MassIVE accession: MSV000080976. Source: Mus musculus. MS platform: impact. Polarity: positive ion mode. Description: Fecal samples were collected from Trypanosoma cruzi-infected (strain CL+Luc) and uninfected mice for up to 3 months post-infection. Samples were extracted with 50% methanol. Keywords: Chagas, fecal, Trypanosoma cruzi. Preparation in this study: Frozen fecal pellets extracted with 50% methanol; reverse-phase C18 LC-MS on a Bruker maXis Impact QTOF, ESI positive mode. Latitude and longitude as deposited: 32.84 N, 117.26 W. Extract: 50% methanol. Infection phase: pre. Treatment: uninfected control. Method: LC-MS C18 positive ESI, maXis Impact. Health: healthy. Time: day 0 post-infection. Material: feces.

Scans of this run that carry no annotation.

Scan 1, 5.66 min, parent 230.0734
115.059 50
130.032 141
130.068 33
131.038 32
147.029 48
156.085 69
158.063 319
169.056 495
170.062 59
174.041 147
184.026 33
184.079 55
197.087 101
202.036 1000
202.072 77
203.039 96
204.033 38
215.042 81

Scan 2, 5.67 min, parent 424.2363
84.085 58
120.086 356
130.070 61
145.105 52
148.008 92
148.080 142
157.104 53
186.131 150
201.143 65
222.134 58
229.135 114
231.153 1000
232.155 141
263.083 59
268.135 51
277.157 93
333.198 115
379.202 110

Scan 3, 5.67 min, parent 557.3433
85.033 551
116.076 151
121.105 101
122.032 140
130.091 282
131.074 119
144.105 182
149.137 102
164.041 203
191.182 157
233.193 92
274.114 155
335.224 1000
336.228 125
380.280 122
427.322 135
431.245 95
555.342 133

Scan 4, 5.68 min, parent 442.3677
81.075 40
83.090 48
85.033 1000
86.037 38
95.090 83
97.105 42
107.090 33
109.105 71
121.104 45
123.121 34
133.105 30
135.121 46
144.106 225
147.121 33
149.137 37
245.227 32
263.240 69
365.271 35

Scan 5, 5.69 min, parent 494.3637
85.033 460
86.036 31
95.090 29
109.107 34
123.048 873
124.051 65
137.064 49
144.106 156
149.063 35
163.080 44
165.095 92
305.251 196
306.253 51
333.245 1000
334.249 251
351.256 32
435.275 203
436.279 61

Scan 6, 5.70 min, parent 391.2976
105.074 277
107.091 269
133.105 445
145.104 344
147.121 442
159.121 693
161.136 328
173.137 217
213.167 211
215.183 222
309.260 221
327.272 222
335.239 236
337.257 305
353.251 266
355.266 1000
356.270 337
373.277 285

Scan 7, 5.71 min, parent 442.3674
83.091 52
85.033 1000
86.036 38
95.090 67
97.106 44
109.106 71
121.105 41
123.120 38
135.120 34
144.106 220
147.121 58
149.135 40
161.137 37
163.151 47
245.228 34
263.240 64
365.271 34
369.282 52

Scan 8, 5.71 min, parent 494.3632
85.034 606
107.091 82
109.105 138
123.049 1000
133.105 97
137.064 98
144.106 220
147.124 83
149.100 95
149.137 85
165.095 731
166.098 127
205.126 86
305.250 250
333.245 998
334.248 377
435.275 268
436.281 91

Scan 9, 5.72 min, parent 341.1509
85.032 105
107.052 21
123.012 21
144.105 21
147.048 21
164.978 21
165.022 1000
166.025 90
183.033 149
191.036 23
243.064 23
285.079 125
285.209 22

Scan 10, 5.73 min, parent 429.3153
105.074 243
133.105 210
145.104 344
147.122 384
157.106 325
159.120 324
161.135 386
171.120 242
173.136 243
199.151 237
213.167 422
227.182 374
253.198 263
255.212 333
383.295 215
411.293 499
411.328 1000
412.329 280

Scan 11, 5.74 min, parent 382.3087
69.075 144
81.075 92
85.033 1000
86.036 65
107.090 75
109.105 389
121.107 105
123.121 272
135.122 77
139.116 61
144.106 347
145.108 66
147.121 102
153.132 128
171.070 77
203.184 85
241.145 81
255.163 169

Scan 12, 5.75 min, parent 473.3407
107.090 82
121.105 97
125.101 65
133.105 193
143.109 88
145.106 106
147.122 93
149.100 62
159.120 78
165.095 1000
166.098 106
173.137 62
175.151 69
177.094 93
203.110 85
205.126 426
231.142 141
243.142 119

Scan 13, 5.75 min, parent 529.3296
109.106 103
135.122 163
145.107 107
149.139 84
165.097 103
195.106 190
198.085 83
225.114 136
279.233 88
368.235 129
368.292 80
384.259 105
411.203 92
413.338 124
429.208 119
509.281 83
513.355 80
527.300 1000

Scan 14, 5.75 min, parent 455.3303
95.089 73
107.090 73
109.107 107
119.089 87
121.105 118
131.090 69
133.105 219
140.073 80
145.105 104
147.122 97
159.121 158
165.095 1000
166.099 106
173.137 94
177.093 74
203.112 147
205.126 374
217.125 97

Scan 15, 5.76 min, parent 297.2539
67.060 211
79.059 220
81.075 713
93.075 468
95.090 1000
105.074 240
107.090 346
109.106 521
119.090 220
121.105 329
123.121 173
131.090 212
135.121 373
145.106 184
147.121 195
149.136 177
161.136 184
261.226 199

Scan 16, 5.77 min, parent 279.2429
67.060 275
79.059 273
81.075 783
91.059 244
93.075 482
95.090 1000
106.069 178
107.090 380
109.105 507
119.090 299
121.106 359
123.121 215
131.091 292
133.104 228
135.121 386
145.106 239
161.137 177
261.225 230

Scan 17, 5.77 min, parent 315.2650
67.060 202
79.059 210
81.075 690
93.075 340
95.090 1000
105.074 182
107.090 345
109.106 841
119.089 234
121.105 442
123.121 291
133.105 229
135.121 430
145.105 220
147.120 267
149.137 180
161.136 251
261.224 186

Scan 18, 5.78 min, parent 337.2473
81.077 88
119.089 145
125.065 80
135.125 129
136.053 145
145.105 100
149.136 119
159.120 103
161.138 91
173.133 103
321.265 194
335.222 1000

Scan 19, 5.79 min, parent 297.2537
67.059 215
79.059 384
81.075 811
93.074 460
95.090 1000
97.106 390
105.074 233
107.091 519
109.105 749
119.091 257
121.104 399
125.101 204
131.088 223
133.105 319
135.120 304
147.121 284
161.137 221
279.235 199

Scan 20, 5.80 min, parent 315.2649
67.061 220
81.075 497
83.091 199
91.059 224
93.075 331
95.090 1000
105.074 204
107.090 427
109.105 791
121.105 396
123.121 237
133.105 302
135.121 487
145.105 312
147.121 298
149.136 281
155.111 204
161.136 293

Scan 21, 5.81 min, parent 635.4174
131.074 90
132.079 30
563.377 1000
564.382 316
565.382 45

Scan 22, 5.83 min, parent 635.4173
131.074 76
563.377 1000
564.381 311
565.383 46

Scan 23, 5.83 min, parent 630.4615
103.080 130
117.095 93
131.074 1000
132.077 69
161.133 21
175.138 63
189.115 114
233.176 25
247.159 46
563.380 132

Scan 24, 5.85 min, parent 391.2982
107.090 105
133.105 107
145.105 574
147.120 158
149.136 249
159.121 144
161.136 112
199.151 219
201.167 190
213.167 177
215.182 202
227.182 110
309.260 1000
310.264 237
319.245 95
337.255 232
355.266 553
356.270 138

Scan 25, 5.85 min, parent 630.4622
103.080 164
117.095 67
131.074 1000
132.078 67
175.136 41
189.115 112
210.154 26
247.159 48
536.223 20
563.383 176

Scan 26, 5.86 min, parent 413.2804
93.075 447
95.089 438
107.091 596
109.106 521
131.089 567
133.105 590
135.121 545
145.105 898
147.121 951
157.104 788
159.120 957
161.137 698
185.135 438
187.153 627
199.153 489
213.166 1000
255.217 461
395.302 493

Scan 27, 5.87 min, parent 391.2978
107.089 102
119.089 120
133.105 146
145.105 608
147.121 191
149.136 229
159.121 166
161.137 152
199.151 246
201.167 190
213.167 174
215.183 204
227.182 132
309.260 1000
310.263 195
337.255 201
355.266 535
356.267 106

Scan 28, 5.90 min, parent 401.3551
95.090 339
109.106 297
121.106 354
127.116 312
133.105 565
135.121 611
147.121 648
149.136 369
159.121 306
161.138 530
175.153 394
189.168 325
201.168 524
203.184 316
215.182 405
365.323 315
383.332 1000
384.337 291

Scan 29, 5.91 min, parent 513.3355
116.074 79
121.104 104
124.043 132
126.030 91
133.106 88
135.085 71
151.079 260
152.082 78
165.095 112
191.113 116
201.133 86
221.132 314
342.181 116
343.184 84
449.266 73
465.253 75
495.315 100
511.304 1000

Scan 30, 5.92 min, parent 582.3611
109.106 47
127.092 70
146.064 1000
147.068 98
155.085 133
161.137 52
174.059 599
175.062 71
192.070 572
193.072 99
212.110 52
240.105 95
355.267 100
481.329 106
482.332 51
499.341 66
579.345 63
580.355 55
